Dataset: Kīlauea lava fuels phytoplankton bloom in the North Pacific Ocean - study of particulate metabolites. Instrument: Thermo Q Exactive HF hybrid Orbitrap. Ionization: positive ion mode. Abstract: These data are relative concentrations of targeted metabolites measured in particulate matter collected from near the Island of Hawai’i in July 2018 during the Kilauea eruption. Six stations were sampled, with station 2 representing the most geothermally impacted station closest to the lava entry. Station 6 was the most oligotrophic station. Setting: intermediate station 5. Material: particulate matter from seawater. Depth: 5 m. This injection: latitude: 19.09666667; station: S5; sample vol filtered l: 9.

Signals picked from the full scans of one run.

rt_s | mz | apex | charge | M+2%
279 | 188.5634 | 2.3e5 | - | -
279 | 130.0080 | 3.8e5 | - | -
279 | 156.9906 | 2.4e5 | - | -
279 | 222.6059 | 4.8e4 | - | -
280 | 120.0238 | 3.9e5 | - | -
280 | 149.0233 | 3.3e5 | - | -
280 | 124.0413 | 2.3e5 | - | -
280 | 548.2916 | 1.3e5 | 1 | -
281 | 173.9594 | 3.3e4 | - | -
281 | 172.9962 | 4.4e4 | - | -
281 | 111.5218 | 3.9e4 | - | -
282 | 213.2836 | 3.6e4 | - | -
282 | 386.2172 | 3.3e4 | - | -
282 | 216.0962 | 9.1e4 | - | -
283 | 156.9906 | 2.3e5 | - | -
283 | 188.5633 | 2.3e5 | - | -
283 | 222.6037 | 5.8e4 | - | -
283 | 180.5745 | 4.1e4 | - | -
283 | 99.0138 | 3.8e4 | - | -
283 | 94.5460 | 2.1e5 | - | -
283 | 296.9706 | 8.1e4 | - | -
283 | 110.0548 | 3.3e4 | - | -
283 | 111.0205 | 6.1e5 | - | -
284 | 188.5633 | 2.0e5 | - | -
284 | 111.5379 | 5.4e4 | - | -
284 | 149.0233 | 3.0e5 | - | -
284 | 313.1830 | 4.4e4 | - | -
284 | 467.1785 | 3.5e4 | - | -
284 | 234.0929 | 6.0e4 | - | -
284 | 99.0140 | 4.1e4 | - | -
284 | 215.1277 | 3.3e4 | - | -
285 | 197.1172 | 8.0e4 | - | -
285 | 111.0205 | 5.5e5 | - | -
285 | 124.0412 | 2.3e5 | - | -
285 | 102.0425 | 3.4e4 | - | -
286 | 156.9906 | 2.6e5 | - | -
286 | 506.2993 | 1.2e5 | - | -
286 | 111.5379 | 4.9e4 | - | -
287 | 120.0238 | 3.5e5 | - | -
287 | 547.3328 | 5.4e4 | - | -
287 | 99.0140 | 4.0e4 | - | -
287 | 564.3592 | 3.8e5 | 1 | -
287 | 103.9559 | 2.6e5 | - | -
287 | 188.5634 | 2.2e5 | - | -
287 | 200.9912 | 7.4e4 | - | -
287 | 111.5221 | 5.4e4 | - | -
287 | 183.9885 | 5.0e4 | - | -
287 | 569.3145 | 3.4e4 | - | -
287 | 199.1328 | 3.5e4 | - | -
288 | 166.0801 | 9.2e4 | - | -
288 | 326.8398 | 3.6e4 | - | -
289 | 266.8841 | 3.8e4 | - | -
290 | 113.0170 | 4.9e4 | - | -
290 | 120.0238 | 3.2e5 | - | -
290 | 183.9884 | 5.2e4 | - | -
290 | 478.2202 | 5.1e4 | - | -
290 | 99.0139 | 3.9e4 | - | -
290 | 119.0857 | 3.7e4 | - | -
291 | 103.9559 | 2.6e5 | - | -
291 | 111.0205 | 5.7e5 | - | -
291 | 149.0233 | 2.8e5 | - | -
291 | 260.0012 | 1.7e5 | - | -
291 | 578.3385 | 9.4e4 | 1 | -
291 | 111.5220 | 6.0e4 | - | -
291 | 222.6059 | 4.3e4 | - | -
292 | 102.0423 | 3.8e4 | - | -
293 | 222.6036 | 5.4e4 | - | -
293 | 99.0140 | 3.6e4 | - | -
293 | 124.0413 | 2.3e5 | - | -
293 | 111.5380 | 4.7e4 | - | -
294 | 111.5219 | 4.8e4 | - | -
294 | 156.9906 | 2.6e5 | - | -
295 | 134.0900 | 1.8e5 | - | -
295 | 105.9541 | 1.2e5 | - | -
295 | 124.0413 | 2.1e5 | - | -
295 | 212.1645 | 9.6e4 | - | -
295 | 183.1110 | 5.8e4 | - | -
296 | 95.0496 | 7.4e5 | - | -
296 | 111.0205 | 5.9e5 | - | -
296 | 98.9846 | 7.5e4 | - | -
296 | 592.3176 | 7.9e4 | - | -
296 | 222.6045 | 6.0e4 | - | -
297 | 183.1117 | 1.5e5 | - | -
297 | 277.0557 | 8.7e4 | - | -
297 | 307.0873 | 6.3e4 | - | -
297 | 266.0611 | 5.3e4 | - | -
297 | 380.0044 | 4.3e4 | - | -
297 | 328.0627 | 3.9e4 | - | -
297 | 122.0889 | 1.3e5 | - | -
297 | 198.1285 | 6.2e4 | - | -
297 | 183.9885 | 6.2e4 | - | -
297 | 226.1598 | 5.0e4 | - | -
297 | 305.1068 | 4.3e4 | - | -
297 | 318.0341 | 4.3e4 | - | -
297 | 159.0408 | 3.9e4 | - | -
297 | 175.1168 | 3.8e4 | - | -
297 | 130.5414 | 3.6e4 | - | -
297 | 301.1020 | 2.0e5 | - | -
297 | 160.0599 | 2.0e5 | 2 | -
297 | 172.0693 | 1.7e5 | - | -
297 | 163.5791 | 1.5e5 | - | -
297 | 298.0491 | 6.0e4 | - | -
297 | 290.1032 | 5.6e4 | - | -
297 | 292.0919 | 5.2e4 | - | -
297 | 283.0649 | 5.0e4 | - | -
297 | 358.0428 | 4.9e4 | - | -
297 | 282.0908 | 4.0e4 | - | -
297 | 399.1436 | 3.9e4 | - | -
298 | 306.0809 | 4.8e5 | 1 | -
298 | 265.0544 | 3.4e5 | - | -
298 | 151.0914 | 2.3e5 | 1 | -
298 | 317.0744 | 8.2e4 | - | -
298 | 440.1703 | 7.4e4 | 1 | -
298 | 152.0711 | 6.7e4 | - | -
298 | 280.0745 | 6.4e4 | - | -
298 | 203.0839 | 5.2e4 | - | -
298 | 380.0248 | 4.6e4 | - | -
298 | 285.1245 | 4.5e4 | - | -
298 | 123.0966 | 3.6e4 | - | -
298 | 149.0233 | 2.5e5 | - | -
298 | 296.0521 | 2.2e5 | - | -
298 | 151.5562 | 1.2e5 | - | -
298 | 342.1286 | 1.2e5 | - | -
298 | 132.0778 | 7.2e4 | - | -
298 | 150.5515 | 7.1e4 | - | -
298 | 333.1185 | 6.7e4 | - | -
298 | 237.0825 | 6.3e4 | - | -
298 | 143.0659 | 5.2e4 | - | -
298 | 390.0333 | 4.6e4 | - | -
298 | 137.1121 | 4.4e4 | - | -
298 | 179.0895 | 4.2e4 | - | -
298 | 300.0956 | 4.0e4 | - | -
298 | 99.0141 | 3.3e4 | - | -
298 | 95.0496 | 7.1e5 | - | -
298 | 102.0422 | 4.0e4 | - | -
298 | 305.0746 | 3.7e4 | - | -
299 | 171.0647 | 7.2e4 | - | -
300 | 111.5220 | 6.0e4 | - | -
301 | 608.3853 | 1.5e5 | 1 | -
301 | 156.9906 | 2.5e5 | - | -
301 | 550.3255 | 8.8e4 | 1 | -
301 | 111.5222 | 5.8e4 | - | -
301 | 170.9805 | 3.8e4 | - | -
302 | 111.0205 | 6.0e5 | - | -
302 | 188.5634 | 1.9e5 | - | -
303 | 99.0141 | 4.4e4 | - | -
305 | 622.3645 | 5.8e4 | - | -
306 | 111.5380 | 5.4e4 | - | -
306 | 172.9961 | 3.5e4 | - | -
306 | 270.9643 | 3.3e4 | - | -
306 | 111.0206 | 5.8e5 | - | -
306 | 156.9906 | 2.5e5 | - | -
307 | 406.2436 | 4.9e4 | - | -
307 | 249.1536 | 4.8e4 | - | -
307 | 184.1332 | 5.0e4 | - | -
307 | 285.1308 | 3.4e4 | - | -
308 | 245.1384 | 1.4e5 | 1 | -
308 | 222.6058 | 4.5e4 | - | -
308 | 227.1277 | 6.1e4 | - | -
308 | 99.0141 | 3.3e4 | - | -
309 | 195.0813 | 1.1e5 | - | -
309 | 180.5744 | 5.3e4 | - | -
309 | 111.5220 | 4.6e4 | - | -
309 | 99.0138 | 3.9e4 | - | -
309 | 278.0271 | 3.6e5 | 1 | -
309 | 188.5634 | 3.4e5 | - | -
309 | 339.0686 | 2.4e5 | - | -
309 | 216.0959 | 9.6e4 | - | -
309 | 262.0495 | 8.9e4 | - | -
309 | 221.0596 | 6.3e4 | - | -
309 | 372.0633 | 4.7e4 | - | -
309 | 199.0536 | 4.1e4 | - | -
309 | 277.0981 | 3.9e4 | - | -
309 | 119.0857 | 3.7e4 | - | -
309 | 151.0965 | 3.4e4 | - | -
309 | 143.1067 | 3.4e4 | - | -
309 | 345.0859 | 3.4e4 | - | -
309 | 149.0233 | 3.5e5 | - | -
309 | 309.1121 | 1.2e5 | - | -
309 | 189.1121 | 7.9e4 | - | -
309 | 293.9993 | 7.2e4 | - | -
309 | 196.5497 | 6.6e4 | - | -
309 | 172.1525 | 6.1e4 | - | -
309 | 228.2322 | 4.6e4 | - | -
310 | 156.9906 | 2.4e5 | - | -
310 | 167.5484 | 1.2e5 | - | -
310 | 279.1591 | 1.1e5 | - | -
310 | 268.0855 | 1.1e5 | - | -
310 | 274.0895 | 9.3e4 | - | -
310 | 155.0597 | 8.4e4 | - | -
310 | 175.5730 | 7.3e4 | - | -
310 | 222.6040 | 6.2e4 | - | -
310 | 180.5746 | 4.8e4 | - | -
310 | 211.0941 | 4.2e4 | - | -
310 | 186.9810 | 3.4e4 | - | -
310 | 171.1014 | 6.3e4 | - | -
310 | 189.0651 | 3.7e4 | - | -
310 | 198.1853 | 3.5e4 | - | -
310 | 157.0851 | 3.3e4 | - | -
311 | 149.0233 | 3.0e5 | - | -
